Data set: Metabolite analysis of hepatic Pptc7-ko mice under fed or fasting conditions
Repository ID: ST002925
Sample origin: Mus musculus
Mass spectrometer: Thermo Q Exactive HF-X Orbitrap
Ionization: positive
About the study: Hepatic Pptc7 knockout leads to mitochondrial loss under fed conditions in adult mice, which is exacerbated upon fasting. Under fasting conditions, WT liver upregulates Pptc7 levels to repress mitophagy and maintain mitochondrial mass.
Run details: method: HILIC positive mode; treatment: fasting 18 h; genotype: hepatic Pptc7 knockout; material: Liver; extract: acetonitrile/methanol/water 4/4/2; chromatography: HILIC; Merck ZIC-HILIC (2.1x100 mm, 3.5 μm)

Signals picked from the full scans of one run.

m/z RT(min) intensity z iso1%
718.531 2.20 3.3e5 - -
90.092 2.21 4.2e5 - -
139.050 2.21 3.7e5 - -
139.042 2.23 1.1e6 - -
74.097 2.23 8.4e5 - -
103.070 2.26 4.4e5 - -
437.192 2.28 2.2e6 1 27
81.045 2.28 1.4e6 - -
722.508 2.28 6.7e5 - -
589.311 2.28 3.6e5 - -
104.107 2.29 1.2e6 - -
111.519 2.30 5.0e5 - -
98.072 2.31 8.0e5 - -
454.170 2.34 4.1e5 - -
316.320 2.34 3.0e6 - -
494.565 2.34 5.6e5 1 44
244.263 2.35 1.3e6 1 20
868.509 2.35 5.2e5 1 41
374.362 2.35 3.5e5 - -
268.387 2.35 3.2e5 - -
703.411 2.35 2.8e5 - -
687.441 2.37 4.6e5 - -
873.464 2.37 4.1e5 1 40
121.072 2.37 3.6e5 - -
443.333 2.38 2.9e5 - -
79.990 2.39 1.3e6 - -
130.159 2.39 1.0e6 - -
74.097 2.40 8.1e5 - -
370.294 2.41 4.4e5 - -
161.092 2.44 2.2e6 - -
144.065 2.44 9.9e5 - -
210.079 2.46 1.5e6 - -
213.121 2.46 8.9e5 - -
160.097 2.46 5.4e5 - -
139.042 2.47 1.5e6 - -
130.122 2.47 3.1e5 - -
477.175 2.48 2.1e6 1 18
682.307 2.48 2.0e6 1 44
443.271 2.48 1.6e6 2 44
81.045 2.48 1.5e6 - -
346.331 2.48 9.9e5 1 25
268.389 2.48 6.7e5 - -
560.262 2.48 5.9e5 - -
266.088 2.48 5.2e5 - -
805.376 2.48 4.4e5 - -
481.280 2.48 4.3e5 - -
304.284 2.48 3.9e5 - -
272.294 2.48 3.9e5 - -
401.261 2.48 3.9e5 2 43
445.749 2.48 3.5e5 - -
784.486 2.48 3.0e5 1 51
232.061 2.49 6.7e5 - -
267.815 2.49 5.1e5 - -
606.369 2.49 3.9e5 - -
104.107 2.51 1.1e6 - -
309.130 2.51 2.9e5 - -
222.152 2.52 2.9e5 - -
269.101 2.53 1.8e6 - -
803.360 2.53 5.1e5 1 48
178.107 2.53 4.8e5 - -
269.182 2.54 3.7e5 - -
267.031 2.54 3.4e5 - -
446.253 2.55 3.3e5 - -
290.268 2.56 1.5e6 - -
480.277 2.56 1.4e6 - -
538.281 2.56 9.8e5 1 29
781.378 2.56 4.9e5 - -
362.326 2.56 4.1e5 - -
286.310 2.57 5.7e5 - -
936.718 2.57 3.5e5 1 50
107.967 2.58 1.6e6 - -
584.355 2.58 3.0e5 2 93
98.072 2.59 9.3e5 - -
208.063 2.69 4.8e5 - -
460.269 2.69 3.6e5 - -
550.265 2.69 3.5e5 1 33
467.763 2.69 3.2e5 2 48
356.352 2.70 1.4e6 1 21
465.285 2.71 1.2e6 2 49
268.180 2.72 3.4e5 - -
81.045 2.73 1.0e6 - -
98.072 2.73 6.8e5 - -
358.367 2.74 7.8e5 1 31
293.190 2.75 3.0e5 - -
708.510 2.82 9.4e5 1 51
694.495 2.82 7.2e5 1 51
163.123 2.83 9.6e5 - -
81.045 2.83 9.3e5 - -
189.073 2.83 8.6e5 - -
128.107 2.83 8.5e5 - -
98.072 2.83 7.1e5 - -
423.274 2.83 3.6e5 2 43
107.967 2.84 1.6e6 - -
104.107 2.84 1.0e6 - -
148.982 2.84 3.5e5 - -
79.990 2.94 1.8e6 - -
139.914 2.94 1.5e6 - -
107.967 2.94 1.4e6 - -
104.107 2.94 1.1e6 - -
74.097 2.94 8.4e5 - -
